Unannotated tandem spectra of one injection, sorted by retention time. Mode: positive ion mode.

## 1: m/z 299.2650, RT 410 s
#M/Z|INTENSITY
161.1346|253
149.1352|238
147.1204|349
135.1198|271
133.1047|402
121.1044|393
119.0891|231
109.1049|604
107.0894|331
97.1047|369
95.0893|999
93.0736|411
83.0898|299
81.0743|595

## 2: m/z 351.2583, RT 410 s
#M/Z|INTENSITY
349.3185|152
349.2333|999
337.2017|166
335.1663|142
331.3144|190
302.2236|118
232.0819|134
193.1196|182
184.1153|180
177.1095|222
167.0362|131
135.0848|132
123.0498|232
121.0318|152

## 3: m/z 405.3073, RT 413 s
#M/Z|INTENSITY
371.2606|279
355.2626|254
353.2486|419
335.2378|234
326.2584|254
325.2546|999
309.2593|427
213.1659|453
199.1510|356
161.1356|257
159.1209|232
147.1206|866
145.1043|577
133.1044|250

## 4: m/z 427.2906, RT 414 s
#M/Z|INTENSITY
425.2674|999
149.0986|66

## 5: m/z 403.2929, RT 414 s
#M/Z|INTENSITY
371.2585|302
353.2488|322
335.2361|219
326.2569|197
325.2537|827
309.2597|362
213.1668|337
199.1503|423
161.1360|224
159.1197|235
147.1197|999
145.1044|683
133.1048|268
119.0887|198

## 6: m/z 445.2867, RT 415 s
#M/Z|INTENSITY
425.3442|187
411.3298|319
409.2692|504
230.1206|311
213.1639|185
201.1002|364
189.1289|527
181.0821|308
175.1156|242
161.1341|268
151.0789|243
149.0990|999
107.0890|360
95.0910|282

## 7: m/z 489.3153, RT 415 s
#M/Z|INTENSITY
487.3757|999
487.3049|134
487.2383|80
486.3601|202
460.3071|54
453.3007|111
433.2391|52
175.1383|73
131.0723|59
122.0327|55
121.1045|58
117.0958|90
109.1046|56
107.0877|56

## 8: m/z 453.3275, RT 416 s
#M/Z|INTENSITY
451.2798|85
450.3624|86
361.2723|204
198.1302|126
177.0945|180
165.0918|81
138.0661|81
137.0629|504
135.1232|79
133.1064|69
123.0464|152
115.0401|999
95.0899|68
81.0749|74

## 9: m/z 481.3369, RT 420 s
#M/Z|INTENSITY
479.3171|233
479.2725|136
318.2479|166
317.2449|999
293.2737|434
278.2514|130
224.0946|333
187.0386|445
184.0746|274
181.0242|129
165.0921|179
125.0028|273
124.0794|245
104.1113|209

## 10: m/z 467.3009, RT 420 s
#M/Z|INTENSITY
465.2978|965
438.2965|179
427.2827|222
347.1773|133
292.2963|163
189.1282|564
175.1140|135
150.1038|128
149.0998|999
115.0786|135

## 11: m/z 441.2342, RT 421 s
#M/Z|INTENSITY
230.1212|149
203.1451|139
189.1294|445
175.1488|111
165.0940|107
151.0787|106
149.1369|88
149.0988|999
147.1195|120
137.1017|103
133.1041|164
123.1205|88
121.1040|98
109.1063|108

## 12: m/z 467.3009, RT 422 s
#M/Z|INTENSITY
465.2938|854
464.3022|172
438.2900|178
389.2502|176
367.3382|185
337.2011|178
320.2034|252
293.3068|185
189.1298|999
175.1153|288
149.1372|221
149.0977|865

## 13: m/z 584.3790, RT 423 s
#M/Z|INTENSITY
582.4103|67
549.8577|106
549.3580|292
548.8593|742
548.3527|999
519.3260|95
288.1550|53
259.1404|103
230.1153|70
201.0990|124
189.1155|98
174.0935|63
131.0739|525
103.0792|124

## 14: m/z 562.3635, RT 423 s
#M/Z|INTENSITY
527.8519|86
527.3474|248
526.8434|650
526.3409|999
259.1399|119
230.1217|141
201.0963|104
193.1152|62
175.1366|72
146.0612|48
132.0757|65
131.0730|631
117.0949|91
103.0787|164

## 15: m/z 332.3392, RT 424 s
#M/Z|INTENSITY
241.2749|149
240.2703|999
119.0894|70
107.0892|36
92.0623|32
91.0585|632

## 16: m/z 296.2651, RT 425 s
#M/Z|INTENSITY
279.2531|98
278.2500|999
250.2546|151
151.1154|37
135.1203|30
133.1040|37
124.0788|31
110.0635|214
109.0578|41
95.0906|43
95.0531|35
91.0582|35

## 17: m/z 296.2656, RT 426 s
#M/Z|INTENSITY
279.2551|153
278.2505|999
250.2551|184
165.1308|66
147.1203|126
135.1195|82
133.1015|69
121.1043|77
110.0644|236
107.0890|97
98.0654|73
95.0898|93
93.0748|113
81.0755|87

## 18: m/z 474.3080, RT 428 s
#M/Z|INTENSITY
471.3349|59
471.3029|53
439.2908|135
438.7936|571
438.2899|999
259.1420|98
230.1210|104
201.1016|115
194.1072|57
174.0958|74
165.0922|55
149.0974|77
135.1209|56
131.0745|147

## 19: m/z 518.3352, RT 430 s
#M/Z|INTENSITY
518.3276|999
516.3326|22
515.3719|31
515.2739|23
491.2818|24
489.3278|32
482.8218|31
482.3152|30
433.2441|26
375.2057|18
161.0855|15
117.0931|31
103.0439|29
87.0498|38

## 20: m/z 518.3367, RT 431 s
#M/Z|INTENSITY
516.3698|925
515.3752|799
515.3312|669
515.2775|673
489.3215|999
482.8216|693
482.3138|913
433.2411|396
376.2005|379
375.1965|746
175.1325|538
161.0835|408
117.0960|432
103.0427|412

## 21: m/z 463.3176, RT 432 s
#M/Z|INTENSITY
461.2737|40
447.2881|47
425.3369|61
205.1228|50
191.1085|52
165.0936|93
152.0814|85
151.0778|999
149.0994|99
131.0745|145
123.1234|46
109.1037|47
103.0804|74
95.0883|51

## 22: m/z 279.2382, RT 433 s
#M/Z|INTENSITY
225.1845|393
155.1095|425
149.0269|999
135.1214|710
133.1062|344
123.1212|357
121.1035|809
109.0675|362
107.0891|656
95.0905|538
93.0748|380
81.0748|746

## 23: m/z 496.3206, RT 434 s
#M/Z|INTENSITY
496.3136|999
494.3344|31
468.3076|18
467.8136|22
467.3125|32
460.3039|19
449.2563|38
447.2736|17
389.2195|23
229.0481|36
155.0150|142
116.0757|21
98.9895|34

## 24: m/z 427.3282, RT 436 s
#M/Z|INTENSITY
375.2428|38
357.2323|85
340.2285|40
339.2230|158
205.1244|52
191.1106|129
189.1274|52
177.0958|49
175.1141|102
152.0817|117
151.0787|999
149.0998|126
135.1218|36
135.0835|74

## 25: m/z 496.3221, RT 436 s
#M/Z|INTENSITY
494.3483|231
493.2888|191
467.8154|170
467.3090|306
413.3167|160
389.2125|303
233.1382|126
155.0134|999
109.1041|168
98.9881|204

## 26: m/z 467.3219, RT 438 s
#M/Z|INTENSITY
465.2982|149
465.2481|47
464.3043|42
357.2340|39
339.2256|45
319.2497|39
318.2508|230
317.2470|999
194.1280|60
189.1306|38
173.0600|31
152.0816|51
151.0793|158
149.0997|183

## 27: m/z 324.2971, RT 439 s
#M/Z|INTENSITY
307.2687|322
306.2805|865
135.1201|231
133.1046|283
123.1192|226
109.1053|546
107.0893|261
105.0742|196
95.0895|999
93.0735|319
91.0583|229
81.0749|833
79.0589|216
67.0599|319

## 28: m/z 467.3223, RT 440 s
#M/Z|INTENSITY
465.3009|562
318.2529|376
317.2451|965
149.0996|999
147.1216|214

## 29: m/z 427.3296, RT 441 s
#M/Z|INTENSITY
375.2473|61
357.2324|133
339.2197|173
205.1255|81
192.1132|53
191.1096|211
177.0921|66
165.0948|72
152.0816|119
151.0781|999
149.1011|71
147.1190|63
123.0845|53
95.0899|73

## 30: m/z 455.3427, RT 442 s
#M/Z|INTENSITY
453.2531|56
363.2892|194
242.1454|65
238.1765|42
236.1567|49
167.0240|57
161.1342|62
151.0800|45
149.1360|48
149.0979|51
135.1202|76
133.1034|80
115.0406|999

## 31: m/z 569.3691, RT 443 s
#M/Z|INTENSITY
540.8527|565
540.3514|999
535.3102|381
533.8552|589
533.3517|616
477.2682|422
419.2228|417
389.2519|390
361.1853|712
175.1356|812
165.0956|805
131.0736|456
117.0944|902
103.0423|366

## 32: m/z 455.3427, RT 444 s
#M/Z|INTENSITY
453.2773|199
363.2912|160
189.1670|113
175.1528|182
165.0932|224
161.1377|133
159.1198|128
149.0999|116
147.1188|186
135.1202|195
121.1064|139
115.0405|999

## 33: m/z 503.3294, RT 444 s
#M/Z|INTENSITY
501.3519|212
500.3808|62
468.3141|191
467.8099|532
467.3112|999
447.2927|58
331.2093|48
201.0972|78
169.1033|48
131.0739|351
122.0305|107
117.0954|74
103.0777|54
95.0895|79

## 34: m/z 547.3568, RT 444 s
#M/Z|INTENSITY
523.3305|642
518.3411|999
511.3378|525
491.2787|822
487.2809|540
433.2395|630
375.1997|705
317.1560|504
233.1763|582
184.0757|888
175.1379|990
117.0953|912
103.0421|615
99.0859|507

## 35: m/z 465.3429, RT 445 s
#M/Z|INTENSITY
463.2147|194
381.2768|278
313.2166|167
294.3188|259
191.1098|190
189.1293|324
165.0943|468
165.0577|247
151.0785|468
150.1015|247
149.0993|999
109.1051|167

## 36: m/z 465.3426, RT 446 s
#M/Z|INTENSITY
463.3098|176
463.2767|218
413.3380|252
381.2792|208
313.2102|186
294.3204|169
189.1310|368
166.0976|214
165.0941|856
161.1350|171
151.0801|180
149.1001|999

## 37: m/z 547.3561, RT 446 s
#M/Z|INTENSITY
545.3768|456
519.3391|419
518.3478|603
505.3275|386
491.2907|416
487.2812|419
433.2422|580
375.1995|540
184.0724|999
175.1359|379
157.1258|496
117.0976|576
103.0438|644
87.0491|395

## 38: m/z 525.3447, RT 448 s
#M/Z|INTENSITY
506.3576|139
497.3302|77
496.8291|119
496.3383|228
389.2137|72
355.2142|116
341.3026|152
313.2047|82
184.0757|999
175.1350|183
125.0050|71
117.0962|148
117.0593|108
104.1102|154

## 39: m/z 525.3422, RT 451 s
#M/Z|INTENSITY
525.3344|999
506.3662|28
505.2948|26
497.3365|21
496.8377|57
496.3395|46
455.1407|32
389.2157|29
341.3070|33
184.0750|227
159.1039|53
145.0927|26
104.1107|49
95.0894|28

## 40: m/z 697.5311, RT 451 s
#M/Z|INTENSITY
697.5225|999
695.9165|14
695.5253|16
695.4205|34
694.4257|27
612.9158|22
612.4114|26
233.1765|21
210.0478|14
175.1344|21
157.1171|14
133.0913|14
117.0952|70
87.0492|17

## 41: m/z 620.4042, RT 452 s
#M/Z|INTENSITY
585.3895|154
584.8881|391
584.3843|464
540.0120|184
353.1934|90
322.2447|198
321.2435|999
233.1778|79
175.1346|146
132.0760|83
131.0732|288
117.0946|270
103.0793|89
87.0489|75

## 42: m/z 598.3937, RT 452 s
#M/Z|INTENSITY
563.3762|214
562.8726|605
562.3734|999
462.2680|99
457.3274|75
309.2434|77
299.2640|117
233.1767|105
189.1162|72
175.1375|272
131.0741|667
126.0273|67
117.0943|266
103.0811|71

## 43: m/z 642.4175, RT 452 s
#M/Z|INTENSITY
607.3949|257
606.9023|696
606.3978|488
565.3242|334
469.3669|917
389.2476|243
345.2077|252
343.2224|644
321.2426|273
233.1736|420
175.1363|558
165.0928|792
131.0743|588
117.0946|999

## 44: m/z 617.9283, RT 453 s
#M/Z|INTENSITY
615.4109|160
591.3944|115
584.8843|218
584.3874|437
540.0027|101
347.1716|119
322.2448|158
321.2429|999
233.1778|147
175.1359|218
133.0885|102
131.0737|376
117.0943|530
115.0786|116

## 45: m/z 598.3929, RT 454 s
#M/Z|INTENSITY
593.3478|417
569.8773|583
569.3793|433
563.3780|417
562.8767|443
562.3698|847
535.3094|447
361.1855|369
233.1760|482
175.1362|999
131.0747|472
117.0944|995
99.0851|394
87.0470|529

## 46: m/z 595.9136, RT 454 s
#M/Z|INTENSITY
593.3485|641
569.8857|421
569.3805|541
562.3698|620
419.2243|671
361.1839|403
331.2090|392
233.1769|469
175.1360|720
157.1271|453
131.0740|852
117.0955|999
103.0412|489
99.0850|562

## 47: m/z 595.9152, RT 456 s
#M/Z|INTENSITY
593.3538|529
569.8874|330
569.3774|955
477.2662|451
419.2248|566
361.1847|320
313.1981|533
303.1457|353
233.1780|349
175.1366|808
157.1247|318
117.0943|999
103.0423|479
99.0846|460

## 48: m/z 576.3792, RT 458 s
#M/Z|INTENSITY
549.3201|462
547.8649|363
491.2841|458
433.2383|843
375.2029|597
313.2025|431
276.0668|888
253.2157|408
217.2006|431
175.1368|365
157.1273|384
117.0933|999
103.0427|578
99.0837|548

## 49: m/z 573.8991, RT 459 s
#M/Z|INTENSITY
571.3983|503
549.3269|506
547.8683|398
547.3622|539
491.2804|436
375.1987|666
331.2103|349
276.0657|826
233.1778|403
175.1369|625
117.0958|644
115.0782|555
108.0921|425
103.0429|999

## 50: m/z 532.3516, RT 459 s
#M/Z|INTENSITY
497.8283|93
497.3344|240
496.8322|608
496.3323|999
371.2427|90
233.1853|96
175.1348|103
132.0772|117
131.0739|281
117.0963|119
103.0791|163
87.0480|115

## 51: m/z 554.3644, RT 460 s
#M/Z|INTENSITY
525.8503|373
525.3532|999
505.2968|184
447.2603|292
389.2174|351
331.1728|312
313.2809|190
175.1355|310
175.1006|217
131.0748|259
117.0939|341
117.0586|630
115.0798|168
99.0878|206

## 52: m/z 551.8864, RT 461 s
#M/Z|INTENSITY
525.8546|449
525.3557|777
505.3359|267
505.2943|239
447.2531|560
389.2532|314
371.2445|294
331.1662|199
313.2688|249
175.1340|449
147.1188|197
117.0951|999

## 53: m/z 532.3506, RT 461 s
#M/Z|INTENSITY
497.3361|724
496.8353|999
496.3297|952
233.1759|278
131.0768|601
117.0961|727
108.0911|240
99.0858|243
87.0463|266

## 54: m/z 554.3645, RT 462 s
#M/Z|INTENSITY
525.8557|388
525.3510|999
505.2993|322
487.3301|185
447.2575|316
389.2495|270
389.2132|351
331.2046|190
331.1735|225
175.1360|242
145.0901|146
117.0935|333
117.0584|169
81.0361|190

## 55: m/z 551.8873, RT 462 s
#M/Z|INTENSITY
525.8537|559
525.3563|902
506.3042|305
505.2982|606
487.3257|267
447.2947|313
447.2491|650
389.2212|715
331.1688|366
255.1596|290
175.1371|296
157.1228|281
117.0948|999
117.0587|513

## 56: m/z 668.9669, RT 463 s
#M/Z|INTENSITY
667.4036|213
665.4910|226
665.4341|308
636.4227|264
635.9156|310
635.4172|557
233.1795|210
189.1161|194
175.1315|241
157.1264|196
131.0735|999
117.0953|465
103.0788|285
99.0857|168

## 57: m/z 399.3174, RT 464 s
#M/Z|INTENSITY
373.1942|477
338.2082|270
337.2083|999
203.1820|231
149.1340|255
135.1213|424
133.1039|338
123.0455|445
81.0733|228

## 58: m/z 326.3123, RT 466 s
#M/Z|INTENSITY
310.2896|95
309.2803|468
308.2978|999
247.2473|97
135.1210|240
121.1045|289
109.1051|185
107.0897|120
97.1054|185
95.0895|455
93.0742|210
83.0914|128
81.0748|153
69.0754|126

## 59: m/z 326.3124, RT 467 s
#M/Z|INTENSITY
310.2834|147
309.2821|541
308.2958|999
149.1361|154
135.1201|358
121.1046|305
109.1045|239
107.0912|235
97.1049|248
95.0897|280
93.0737|293
83.0899|219
81.0743|230
69.0760|153

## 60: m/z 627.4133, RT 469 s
#M/Z|INTENSITY
598.9031|283
598.4032|488
593.3505|500
535.3047|273
477.2682|333
419.2249|470
389.2549|396
361.1871|313
313.1993|316
233.1786|463
175.1368|466
157.1075|295
117.0946|999
103.0425|354

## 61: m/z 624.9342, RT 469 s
#M/Z|INTENSITY
623.0328|253
622.0282|999
621.4167|156
598.3950|227
593.3495|135
535.3093|157
477.2610|154
419.2260|159
361.1802|154
233.1770|125
175.1364|337
117.0939|370
103.0427|178
99.0845|136

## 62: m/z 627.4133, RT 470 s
#M/Z|INTENSITY
598.9060|885
598.4006|789
593.3552|707
535.3079|602
477.2716|564
419.2248|634
317.1787|532
313.2004|523
233.1808|575
186.1262|546
175.1354|850
157.1253|511
117.0936|999
103.0442|655

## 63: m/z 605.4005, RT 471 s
#M/Z|INTENSITY
603.4070|252
576.8965|299
576.3855|303
549.3208|289
491.2837|264
447.2976|221
433.2463|218
389.2571|217
375.2007|301
233.1789|224
175.1370|412
165.0946|999
117.0954|414
103.0423|319

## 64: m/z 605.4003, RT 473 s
#M/Z|INTENSITY
603.4259|366
576.3840|326
491.2807|264
459.2563|279
433.2402|360
389.2524|296
375.1970|415
331.2159|299
313.1988|267
175.1358|508
165.0934|999
117.0939|904
103.0405|273
99.0845|349

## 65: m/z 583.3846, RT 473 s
#M/Z|INTENSITY
563.3489|362
555.3682|360
554.8727|660
554.3763|710
447.2998|310
447.2589|414
389.2518|488
389.2149|236
313.1988|339
233.1768|453
145.0895|304
131.0720|343
117.0955|999
99.0842|279

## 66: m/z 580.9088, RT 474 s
#M/Z|INTENSITY
554.8742|291
554.3754|999
505.3046|260
447.2607|342
389.2448|299
389.2161|354
331.1776|222
313.2019|258
233.1743|301
175.1336|597
157.1269|272
145.0890|327
117.0944|785
115.0780|299

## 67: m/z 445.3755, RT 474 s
#M/Z|INTENSITY
443.3329|210
443.2722|44
205.1250|178
192.1103|57
191.1097|312
177.0923|62
165.0909|59
152.0811|70
151.0787|999
150.1015|139
149.0984|937
135.1186|39
121.1052|62
119.0885|43

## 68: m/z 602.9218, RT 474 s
#M/Z|INTENSITY
600.4165|484
599.8997|393
599.4048|389
543.0120|497
542.6761|434
491.2848|366
465.2901|538
433.2382|384
375.1966|768
165.0941|800
157.1261|660
117.0945|999
103.0371|384

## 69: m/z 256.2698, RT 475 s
#M/Z|INTENSITY
116.1095|309
102.0955|999
88.0818|469

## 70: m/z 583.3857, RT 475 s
#M/Z|INTENSITY
563.3382|293
555.3792|289
554.8748|370
554.3730|999
505.3010|443
447.2602|480
389.2125|377
331.1726|331
313.2000|249
233.1748|259
175.1347|269
145.0898|295
117.0943|569
117.0571|328

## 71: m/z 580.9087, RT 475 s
#M/Z|INTENSITY
579.3441|274
563.3540|291
554.8770|336
554.3715|999
505.3008|378
447.2591|450
389.2517|272
389.2144|925
331.1743|410
313.2003|308
301.1560|325
233.1777|364
175.1347|495
117.0932|676

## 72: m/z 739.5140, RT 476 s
#M/Z|INTENSITY
737.9894|726
737.4865|999
736.4758|66
460.3602|126
459.3598|406
346.2769|102
263.1402|471
261.1627|67
233.1690|99
175.1358|84
120.0844|278
117.0943|89
116.0735|232
86.1006|251

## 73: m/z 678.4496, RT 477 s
#M/Z|INTENSITY
675.4080|336
649.4271|389
642.4225|484
637.3781|415
521.3000|371
405.2129|402
233.1756|459
175.1351|999
131.0720|785
117.0953|697
115.0801|503
108.0890|421
103.0414|581
99.0844|324

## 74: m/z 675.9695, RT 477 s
#M/Z|INTENSITY
649.4384|212
642.4188|267
637.3718|239
521.2903|281
389.2516|320
291.2174|318
233.1801|276
175.1367|924
157.1250|318
157.1066|272
131.0734|544
117.0945|999
103.0802|217
103.0435|214

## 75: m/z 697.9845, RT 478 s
#M/Z|INTENSITY
694.9687|436
694.4615|535
681.4030|318
671.4530|229
389.2493|267
333.1526|280
233.1791|611
186.1305|350
175.1347|870
158.0785|357
157.1263|311
137.1109|208
117.0945|999
99.0839|201

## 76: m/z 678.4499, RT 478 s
#M/Z|INTENSITY
649.9399|282
649.4261|297
521.2908|254
405.2106|408
389.2493|315
347.1672|262
233.1772|317
175.1348|436
157.1238|264
117.0948|999
115.0788|225
103.0429|294
99.0837|281
87.0489|250

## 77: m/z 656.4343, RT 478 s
#M/Z|INTENSITY
651.3895|259
627.9243|257
627.4229|457
620.4063|253
477.2757|286
419.2295|406
389.2581|391
313.2036|225
233.1765|425
186.1263|459
175.1357|764
131.0724|335
117.0937|999
87.0482|341

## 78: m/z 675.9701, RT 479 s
#M/Z|INTENSITY
672.4487|217
649.9358|204
637.3763|259
347.1669|275
313.2033|251
233.1775|412
186.1256|232
175.1367|656
157.1262|269
157.1063|229
133.0901|306
117.0949|999
108.0883|198
87.0489|273

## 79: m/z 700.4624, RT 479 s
#M/Z|INTENSITY
681.4025|261
565.3169|188
507.2780|156
449.2388|155
447.2909|201
391.1967|229
389.2508|191
313.2031|204
233.1751|305
175.1363|559
158.0776|258
157.1067|201
117.0951|999
99.0839|138

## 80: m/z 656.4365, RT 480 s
#M/Z|INTENSITY
651.4008|421
627.9197|346
627.4214|365
593.3524|438
535.3102|440
477.2688|316
447.2930|306
419.2284|449
361.1840|287
313.2022|350
186.1277|366
175.1366|651
157.1253|339
117.0945|999

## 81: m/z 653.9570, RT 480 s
#M/Z|INTENSITY
651.3983|344
593.3513|277
535.3121|305
477.2707|338
419.2245|215
389.2551|245
361.1851|252
233.1762|511
186.1272|247
175.1362|773
157.1262|251
117.0946|999
115.0788|209
87.0490|257

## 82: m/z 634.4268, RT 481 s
#M/Z|INTENSITY
605.4030|374
549.3284|213
491.2860|283
433.2414|226
375.1964|273
313.2028|214
233.1761|246
175.1360|545
157.1254|267
157.1055|290
131.0730|209
117.0953|999
103.0428|246
99.0839|250

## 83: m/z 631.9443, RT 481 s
#M/Z|INTENSITY
607.3667|209
605.4012|286
491.2820|314
433.2416|301
389.2498|218
375.2009|262
313.1979|230
233.1748|294
175.1357|586
157.1249|317
117.0942|999
108.0918|372
103.0414|212
87.0492|303

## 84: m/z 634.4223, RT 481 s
#M/Z|INTENSITY
607.3683|454
605.9083|344
605.4084|628
491.2834|657
433.2398|593
389.2515|302
375.2010|313
371.2424|286
313.2043|378
233.1786|306
175.1369|823
117.0948|999
115.0797|304
103.0431|421

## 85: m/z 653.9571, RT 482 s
#M/Z|INTENSITY
651.3941|525
627.9207|318
627.4164|281
593.3525|393
477.2698|306
419.2252|470
389.2528|411
361.1839|310
313.2013|298
233.1772|531
175.1374|795
117.0954|999
108.0887|339
103.0410|373

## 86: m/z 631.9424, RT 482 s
#M/Z|INTENSITY
607.3707|406
605.4048|489
549.3184|359
433.2415|420
375.2007|370
331.2120|260
233.1764|464
175.1365|619
157.1063|258
117.0948|999
115.0793|309
103.0429|585
99.0852|293
87.0488|334

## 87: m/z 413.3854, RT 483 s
#M/Z|INTENSITY
203.1440|43
190.1345|54
189.1299|467
175.1153|77
174.1061|49
151.0782|138
150.1024|123
149.0993|999

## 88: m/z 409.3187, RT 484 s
#M/Z|INTENSITY
205.1229|45
203.1809|44
203.1428|54
191.1090|97
189.1299|375
175.1161|93
174.1049|83
169.0274|51
152.0821|59
151.0781|425
149.0989|999
107.0892|53
93.0742|60
81.0757|51

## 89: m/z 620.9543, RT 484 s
#M/Z|INTENSITY
619.3834|999
608.3699|244
607.3784|500
549.3245|577
540.0026|495
491.2798|293
434.2375|230
433.2390|400
415.9818|232
375.2001|639
175.1336|304
161.0833|394
117.0941|592
103.0426|527

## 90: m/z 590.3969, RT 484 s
#M/Z|INTENSITY
587.3849|150
555.8834|119
555.3781|166
554.8728|651
554.3759|999
505.3361|153
447.2907|120
175.1456|206
159.1023|137
157.1055|123
133.0890|119
131.0743|228
117.0948|451
99.0886|124

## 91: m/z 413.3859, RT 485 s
#M/Z|INTENSITY
205.1263|33
203.1456|45
190.1332|65
189.1297|410
175.1130|65
174.1066|32
151.0782|80
150.1021|123
149.0993|999

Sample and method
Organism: Mus musculus
Instrument: impact
Preparation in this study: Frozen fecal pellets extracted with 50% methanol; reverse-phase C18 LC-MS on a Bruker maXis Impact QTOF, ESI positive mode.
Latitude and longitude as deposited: 32.84 N, 117.26 W
Health: Chagas disease (infected)
Time: day 3 post-infection
Infection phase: post
Material: feces
Extract: 50% methanol
Method: LC-MS C18 positive ESI, maXis Impact
Treatment: Trypanosoma cruzi infection (CL+Luc)
Keywords: Chagas, fecal, Trypanosoma cruzi
